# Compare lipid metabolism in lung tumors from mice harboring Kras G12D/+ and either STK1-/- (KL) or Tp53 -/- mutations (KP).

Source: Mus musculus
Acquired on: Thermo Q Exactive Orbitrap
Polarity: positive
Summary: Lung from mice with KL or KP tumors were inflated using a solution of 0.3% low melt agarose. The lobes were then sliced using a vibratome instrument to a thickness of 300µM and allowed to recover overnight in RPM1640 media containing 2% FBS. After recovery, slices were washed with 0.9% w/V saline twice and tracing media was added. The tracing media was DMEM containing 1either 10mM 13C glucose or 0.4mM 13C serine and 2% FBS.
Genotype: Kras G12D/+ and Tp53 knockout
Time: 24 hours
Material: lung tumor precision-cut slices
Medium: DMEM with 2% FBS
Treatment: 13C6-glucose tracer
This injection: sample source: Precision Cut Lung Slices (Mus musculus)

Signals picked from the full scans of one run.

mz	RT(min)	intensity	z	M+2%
954.760	16.96	4.3e6	-	-
900.714	16.96	1.8e6	-	-
674.681	16.96	1.1e6	1	-
938.817	16.96	2.3e6	1	-
856.740	16.96	2.0e6	-	-
692.691	16.96	1.3e6	1	-
642.618	16.96	1.0e6	-	-
840.749	16.96	9.2e5	-	-
904.796	16.98	3.3e6	1	-
916.807	16.99	2.5e6	-	-
577.519	17.00	4.0e6	-	-
896.719	17.00	4.0e6	-	-
1736.494	17.00	2.0e6	-	-
924.713	17.00	1.6e6	-	-
965.699	17.00	1.1e6	-	-
648.577	17.01	1.2e6	-	-
1737.496	17.03	2.2e6	1	-
1731.539	17.03	1.8e6	1	90
888.792	17.03	9.6e5	-	-
923.710	17.04	2.7e6	-	-
926.720	17.04	2.6e6	1	-
857.761	17.04	1.6e6	1	23
897.721	17.04	1.1e6	-	-
576.507	17.05	1.8e6	-	-
839.779	17.05	8.4e5	-	-
578.522	17.06	1.9e6	-	-
760.644	17.08	8.6e5	-	-
910.735	17.09	1.0e6	-	-
841.725	17.10	8.3e5	-	-
720.656	17.10	2.9e6	-	-
839.746	17.10	1.5e6	-	-
647.503	17.10	1.4e6	1	-
824.713	17.10	8.6e5	-	-
949.726	17.11	5.5e6	1	30
561.524	17.11	2.8e6	1	-
739.655	17.11	2.2e6	-	-
1008.896	17.11	1.3e6	-	-
817.764	17.11	1.1e6	1	-
886.784	17.12	5.1e6	1	-
909.764	17.12	3.3e6	-	-
907.757	17.12	2.0e6	1	-
833.742	17.12	2.0e6	-	-
966.702	17.12	1.1e6	-	-
955.850	17.13	1.8e6	1	-
554.513	17.14	8.2e5	1	-
906.755	17.15	3.4e6	-	-
740.658	17.15	1.2e6	1	41
723.605	17.15	1.2e6	-	-
909.732	17.16	1.4e6	-	-
817.800	17.16	2.9e6	-	-
910.767	17.16	1.1e6	-	-
813.787	17.17	3.1e6	-	-
819.807	17.17	2.3e6	-	-
549.488	17.17	1.0e6	1	-
804.757	17.19	6.2e6	-	-
818.804	17.19	1.7e6	-	-
850.758	17.19	7.9e5	-	-
801.747	17.20	7.4e6	1	-
688.603	17.20	4.4e6	1	-
820.811	17.20	1.3e6	-	-
986.908	17.20	8.6e5	-	-
802.688	17.21	2.9e6	-	-
815.794	17.21	2.8e6	1	-
814.790	17.21	1.9e6	-	-
884.789	17.21	1.6e6	-	-
809.773	17.22	6.1e6	1	63
832.739	17.22	3.3e6	-	-
818.723	17.22	3.1e6	-	-
821.814	17.22	1.7e6	1	70
1430.012	17.22	1.4e6	1	47
893.682	17.22	1.2e6	-	-
911.790	17.23	7.7e6	1	-
885.793	17.23	2.6e6	-	-
822.737	17.23	2.3e6	-	-
893.823	17.23	2.0e6	-	-
936.802	17.23	1.8e6	-	-
889.668	17.23	1.4e6	1	-
552.498	17.23	1.3e6	-	-
736.645	17.23	1.2e6	1	36
523.472	17.23	1.2e6	-	-
1447.038	17.23	1.0e6	1	41
874.701	17.23	3.3e6	-	-
1009.899	17.23	1.1e6	-	-
896.833	17.23	9.1e5	-	-
873.695	17.26	5.9e6	-	-
821.733	17.26	5.2e6	-	-
887.805	17.26	1.6e6	-	-
876.704	17.27	8.5e6	1	-
876.767	17.27	6.1e6	-	-
889.809	17.27	2.4e6	-	-
819.727	17.27	1.9e6	-	-
999.742	17.27	1.4e6	-	-
979.773	17.27	1.3e6	-	-
977.827	17.27	1.2e6	-	-
886.735	17.27	1.1e6	-	-
937.806	17.27	1.0e6	-	-
598.577	17.27	8.5e5	-	-
901.759	17.27	7.9e5	1	-
895.829	17.28	1.6e6	-	-
892.820	17.29	1.4e6	-	-
